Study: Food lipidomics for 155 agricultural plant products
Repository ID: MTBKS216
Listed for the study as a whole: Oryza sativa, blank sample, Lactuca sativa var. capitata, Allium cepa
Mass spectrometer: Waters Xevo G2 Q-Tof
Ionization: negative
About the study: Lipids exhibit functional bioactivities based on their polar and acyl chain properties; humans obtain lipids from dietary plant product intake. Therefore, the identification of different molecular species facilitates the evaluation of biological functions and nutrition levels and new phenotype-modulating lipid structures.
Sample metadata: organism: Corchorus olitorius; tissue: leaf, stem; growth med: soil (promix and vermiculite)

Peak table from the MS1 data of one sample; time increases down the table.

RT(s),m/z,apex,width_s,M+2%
592,697.481,5.9e2,4,-
592,146.965,2.9e2,2,-
592,144.925,2.7e2,2,-
592,106.040,2.3e2,4,-
593,139.012,1.9e2,2,-
593,754.428,3.0e2,3,-
593,698.481,2.0e2,2,-
593,699.487,4.4e2,2,-
593,127.051,2.5e2,2,-
594,937.531,7.2e2,7,-
594,1003.867,2.2e2,1,-
594,134.895,2.1e2,1,-
594,299.200,4.3e2,2,-
594,133.047,2.3e2,2,-
594,692.453,2.0e2,2,-
594,691.433,4.8e2,2,-
594,954.517,2.2e2,2,-
594,756.451,4.3e2,4,-
594,146.968,3.7e2,2,-
594,952.514,2.8e2,2,-
595,101.933,3.1e2,2,-
595,144.883,5.7e2,2,-
595,261.890,1.9e2,2,-
596,951.504,4.5e2,1,-
596,148.052,2.5e2,2,-
596,139.005,1.9e2,5,-
596,938.538,6.8e2,3,-
596,197.808,6.6e2,6,-
596,694.450,4.4e2,4,-
596,320.718,4.0e2,6,-
596,322.716,3.4e2,6,-
596,952.528,2.4e2,4,-
596,136.050,2.2e2,3,-
596,937.548,4.9e2,2,-
596,754.427,1.9e2,2,-
597,691.426,5.0e2,4,-
597,696.459,4.3e2,2,-
597,698.496,2.4e2,2,-
597,130.040,2.2e2,3,-
597,754.443,2.2e2,4,-
597,121.038,2.0e2,2,-
597,142.884,3.2e2,9,-
597,195.809,3.0e2,1,-
597,221.844,2.4e2,5,-
598,691.440,4.2e2,2,-
598,670.451,7.4e2,3,-
598,159.978,4.3e2,3,-
598,107.024,2.6e2,3,-
599,299.207,5.8e2,3,-
599,698.485,3.8e2,2,-
599,756.440,3.7e2,3,-
599,134.038,2.5e2,3,-
599,199.805,2.2e2,2,-
599,757.460,2.1e2,2,-
599,699.495,2.7e2,1,-
599,182.838,2.0e2,3,-
600,937.536,7.0e2,3,-
600,197.804,3.8e2,1,-
600,732.443,3.0e2,3,-
600,673.475,3.9e2,5,-
600,123.057,2.8e2,3,-
600,219.842,2.4e2,3,-
600,700.500,1.9e2,3,-
600,938.539,6.3e2,1,-
600,951.528,4.8e2,4,-
600,758.466,4.0e2,2,-
601,672.483,7.5e2,3,-
601,951.505,5.6e2,1,-
601,124.049,2.0e2,3,-
601,734.463,3.5e2,8,-
601,182.859,2.7e2,2,-
601,697.492,4.7e2,2,-
602,694.459,4.4e2,3,-
602,756.442,2.6e2,3,-
602,136.053,2.2e2,6,-
602,110.040,3.2e2,2,-
602,754.436,3.7e2,2,-
603,257.821,2.2e2,2,-
603,780.450,1.8e2,4,-
603,952.508,3.1e2,2,-
603,485.284,2.3e2,3,-
603,692.439,2.2e2,3,-
604,699.488,2.3e2,4,-
604,187.936,2.2e2,2,-
604,670.459,6.7e2,8,-
604,137.033,2.6e2,3,-
604,146.961,5.3e2,2,-
604,696.467,3.1e2,3,-
605,144.881,4.3e2,5,-
605,756.437,2.4e2,2,-
606,121.040,3.1e2,1,-
606,780.445,2.2e2,4,-
606,122.036,2.9e2,1,-
606,938.536,4.4e2,3,-
606,696.477,4.0e2,2,-
606,219.847,3.8e2,2,-
606,157.929,1.9e2,2,-
607,691.427,5.5e2,5,-
607,199.806,3.6e2,2,-
607,756.448,3.8e2,2,-
607,734.461,2.1e2,2,-
607,299.203,6.3e2,19,-
607,758.452,2.5e2,2,-
607,134.037,2.9e2,2,-
608,673.473,5.5e2,1,-
608,692.438,2.0e2,3,-
608,939.537,2.0e2,3,-
608,127.048,1.9e2,2,-
608,139.006,1.9e2,2,-
608,106.040,2.8e2,2,-
608,195.810,5.5e2,6,-
608,699.492,2.8e2,6,-
608,231.928,2.2e2,2,-
609,157.047,2.2e2,3,-
609,939.557,2.2e2,2,-
609,952.515,3.6e2,2,-
609,101.934,3.1e2,2,-
609,951.522,3.4e2,1,-
609,938.553,2.1e2,2,-
610,734.471,2.3e2,1,-
610,732.457,2.0e2,3,-
610,142.881,4.4e2,2,-
610,754.434,3.1e2,2,-
610,162.838,1.8e2,4,-
611,937.519,5.8e2,2,-
611,201.955,4.1e2,1,-
611,780.450,2.2e2,1,-
611,123.054,1.9e2,3,-
611,691.434,2.9e2,5,-
611,110.038,1.9e2,2,-
612,299.199,5.5e2,4,-
612,107.023,1.9e2,4,-
612,124.051,2.6e2,1,-
612,697.477,5.6e2,7,-
612,146.966,3.5e2,5,-
612,756.435,3.1e2,4,-
612,257.819,2.3e2,1,-
613,144.884,3.7e2,1,-
613,221.846,3.1e2,2,-
613,136.050,3.0e2,2,-
613,137.035,2.7e2,1,-
613,322.715,3.0e2,4,-
613,754.429,2.0e2,2,-
613,672.472,6.2e2,4,-
613,195.811,6.0e2,2,-
613,734.452,4.6e2,2,-
613,199.814,2.0e2,2,-
614,937.522,5.5e2,2,-
614,951.514,2.4e2,3,-
614,324.712,2.6e2,2,-
614,182.859,2.6e2,2,-
614,698.484,2.1e2,3,-
614,127.049,2.0e2,4,-
615,670.459,5.4e2,4,-
615,187.944,2.7e2,3,-
615,694.463,2.6e2,2,-
615,754.445,1.9e2,2,-
615,1030.869,2.7e2,2,-
615,699.485,2.4e2,2,-
615,953.521,2.3e2,2,-
615,101.935,2.2e2,2,-
615,300.204,2.1e2,4,-
616,320.715,6.6e2,3,-
616,125.036,2.1e2,2,-
616,219.848,3.6e2,5,-
616,130.043,2.0e2,2,-
616,197.807,6.2e2,8,-
616,694.445,2.7e2,2,-
616,221.844,2.2e2,2,-
617,299.202,6.7e2,3,-
617,673.481,4.3e2,3,-
617,199.804,3.9e2,3,-
617,324.716,2.0e2,2,-
617,951.510,4.8e2,2,-
617,940.543,1.9e2,2,-
617,144.882,4.9e2,6,-
617,697.477,3.5e2,3,-
617,729.409,2.5e2,2,-
617,106.042,2.5e2,5,-
618,195.813,6.0e2,5,-
618,123.019,3.5e2,1,-
618,257.818,4.0e2,2,-
618,734.458,3.8e2,3,-
618,148.049,3.3e2,5,-
619,756.439,3.1e2,2,-
619,199.804,3.0e2,3,-
619,954.523,2.5e2,2,-
619,732.461,3.3e2,3,-
619,670.452,7.0e2,1,-
619,691.435,4.0e2,2,-
619,136.051,2.9e2,1,-
620,757.431,3.1e2,2,-
620,142.881,2.9e2,3,-
620,951.521,2.4e2,2,-
620,219.843,3.3e2,3,-
620,697.484,5.9e2,5,-
620,485.289,2.9e2,3,-
620,693.449,6.4e2,6,-
620,134.037,2.5e2,2,-
621,299.204,3.9e2,2,-
621,756.454,3.3e2,3,-
621,146.879,2.1e2,2,-
621,954.539,1.9e2,1,-
621,951.499,1.9e2,3,-
621,952.529,3.2e2,2,-
622,937.542,3.1e2,2,-
622,255.822,2.3e2,2,-
623,124.052,3.0e2,1,-
623,159.979,2.4e2,2,-
623,144.879,3.7e2,2,-
623,106.042,2.7e2,2,-
623,755.433,2.4e2,2,-
623,142.884,2.5e2,2,-
623,219.848,3.2e2,4,-
624,146.965,4.3e2,4,-
624,322.714,4.1e2,2,-
624,142.879,3.1e2,1,-
625,136.053,2.2e2,3,-
625,754.435,3.3e2,2,-
625,159.982,3.0e2,1,-
625,324.719,2.0e2,2,-
625,937.542,4.1e2,1,-
625,670.450,6.2e2,6,-
626,758.453,2.6e2,4,-
626,195.810,5.0e2,10,-
626,144.883,3.2e2,3,-
626,673.477,4.1e2,4,-
626,142.880,2.7e2,2,-
626,673.487,3.6e2,2,-
626,734.457,3.2e2,5,-
627,299.201,6.6e2,3,-
627,672.470,5.1e2,7,-
627,780.436,2.2e2,2,-
627,952.511,3.6e2,2,-
627,199.804,3.5e2,2,-
628,756.439,3.2e2,5,-
628,757.439,2.8e2,2,-
628,939.538,2.3e2,4,-
628,693.455,6.1e2,6,-
628,698.494,2.8e2,2,-
628,125.035,2.0e2,2,-
628,219.845,3.1e2,3,-
628,124.053,2.3e2,6,-
628,494.110,1.9e2,2,-
628,780.446,2.8e2,2,-
628,134.036,2.0e2,4,-
628,187.944,2.0e2,4,-
628,127.053,1.9e2,4,-
629,146.967,5.0e2,10,-
629,137.009,2.1e2,3,-
629,134.895,2.0e2,6,-
629,123.057,3.0e2,2,-
629,197.803,3.9e2,2,-
629,257.821,2.9e2,2,-
630,938.525,4.3e2,3,-
630,430.627,3.0e2,2,-
631,756.451,3.7e2,5,-
631,197.808,5.6e2,5,-
631,755.435,3.3e2,3,-
631,485.275,2.0e2,2,-
631,219.848,3.7e2,2,-
631,758.463,3.3e2,4,-
631,123.052,3.1e2,2,-
631,115.920,2.1e2,3,-
632,699.489,2.8e2,5,-
632,136.048,2.4e2,2,-
632,151.051,2.0e2,2,-
632,180.841,5.5e2,2,-
632,299.206,4.6e2,2,-
633,951.501,4.4e2,2,-
633,694.452,3.0e2,2,-
633,691.430,4.7e2,8,-
633,221.848,3.6e2,3,-
633,107.026,2.1e2,4,-
633,322.715,6.5e2,3,-
633,300.205,3.6e2,1,-
633,255.823,2.0e2,2,-
633,698.482,2.5e2,3,-
633,150.068,2.2e2,3,-
634,670.462,5.4e2,4,-
634,142.883,3.1e2,4,-
634,106.039,2.8e2,1,-
634,952.509,2.2e2,2,-
634,162.841,2.0e2,3,-
634,697.473,4.4e2,4,-
634,146.963,4.1e2,5,-
634,320.718,3.3e2,2,-
635,299.202,6.3e2,5,-
635,699.494,2.9e2,6,-
635,755.434,2.9e2,2,-
635,319.234,2.4e2,2,-
636,124.050,3.0e2,3,-
636,698.492,2.2e2,3,-
636,300.207,2.2e2,1,-
636,148.051,1.9e2,3,-
636,100.936,7.5e2,2,-
637,144.882,3.8e2,4,-
637,696.469,3.2e2,3,-
637,123.057,2.5e2,3,-
637,257.819,2.4e2,2,-
637,732.459,3.4e2,2,-
637,219.847,3.2e2,3,-
638,195.811,5.8e2,4,-
638,733.423,2.4e2,3,-
638,485.288,1.9e2,4,-
638,756.441,1.9e2,3,-
638,134.039,2.3e2,2,-
638,142.881,4.9e2,3,-
638,146.968,4.7e2,2,-
638,221.838,2.1e2,4,-
638,136.052,2.0e2,2,-
639,732.448,2.0e2,4,-
639,673.461,2.5e2,2,-
639,199.805,3.6e2,2,-
639,691.441,2.7e2,6,-
640,187.944,2.3e2,1,-
640,257.822,2.7e2,2,-
640,139.007,2.0e2,4,-
640,937.534,7.2e2,2,-
640,195.812,5.0e2,3,-
640,148.050,3.8e2,2,-
640,700.503,2.1e2,1,-
640,180.842,6.9e2,2,-
640,952.542,2.2e2,3,-
640,324.713,2.0e2,3,-
641,221.845,2.2e2,2,-
641,106.042,2.2e2,3,-
641,159.975,3.8e2,2,-
641,243.906,3.0e2,2,-
642,697.481,4.5e2,6,-
642,130.041,2.2e2,8,-
642,670.452,5.9e2,5,-
642,106.040,3.0e2,6,-
642,136.050,2.9e2,2,-
642,698.474,2.8e2,3,-
642,142.884,5.1e2,2,-
642,758.452,2.6e2,1,-
643,159.978,3.1e2,3,-
643,146.965,5.1e2,5,-
643,219.845,3.5e2,3,-
643,195.808,4.7e2,3,-
643,320.720,3.0e2,2,-
644,756.450,4.2e2,4,-
644,938.538,2.6e2,3,-
644,299.198,5.7e2,3,-
644,754.421,3.5e2,2,-
644,319.234,2.0e2,2,-
644,219.847,2.9e2,4,-
645,672.469,6.4e2,2,-
645,138.029,3.9e2,2,-
645,673.483,3.5e2,4,-
645,158.891,1.8e2,3,-
645,125.033,2.6e2,2,-
645,197.808,6.2e2,15,-
645,692.452,4.0e2,2,-
645,127.049,3.4e2,2,-
645,123.055,2.4e2,5,-
645,124.052,2.1e2,6,-
646,195.813,5.5e2,5,-
646,322.720,5.9e2,3,-
646,938.523,2.3e2,4,-
646,732.443,4.0e2,1,-
646,142.885,3.5e2,3,-
646,673.475,3.0e2,3,-
646,698.487,2.4e2,4,-
647,758.459,3.1e2,4,-
647,670.465,4.2e2,5,-
647,694.456,2.2e2,3,-
647,231.931,2.2e2,2,-
647,221.846,4.6e2,2,-
647,112.988,2.0e2,2,-
648,299.203,5.0e2,2,-
648,691.439,4.5e2,2,-
648,772.398,2.1e2,1,-
648,756.453,4.0e2,2,-
648,106.045,2.1e2,4,-
648,320.716,4.4e2,6,-
648,144.925,2.3e2,2,-
648,219.849,3.5e2,5,-
648,136.052,2.2e2,1,-
649,734.461,3.2e2,3,-
649,180.862,1.9e2,2,-
649,322.713,4.8e2,3,-
649,142.881,3.3e2,3,-
650,756.441,3.0e2,2,-
650,124.050,2.9e2,1,-
650,160.891,2.6e2,3,-
650,673.471,5.8e2,2,-
650,144.884,5.3e2,3,-
650,734.452,3.1e2,2,-
650,324.712,2.3e2,2,-
650,937.527,4.2e2,2,-
650,732.447,2.4e2,4,-
650,939.534,2.0e2,2,-
651,492.106,3.2e2,3,-
651,732.440,2.6e2,3,-
651,221.839,2.0e2,2,-
652,734.460,3.6e2,3,-
652,691.437,3.2e2,7,-
652,148.055,2.6e2,2,-
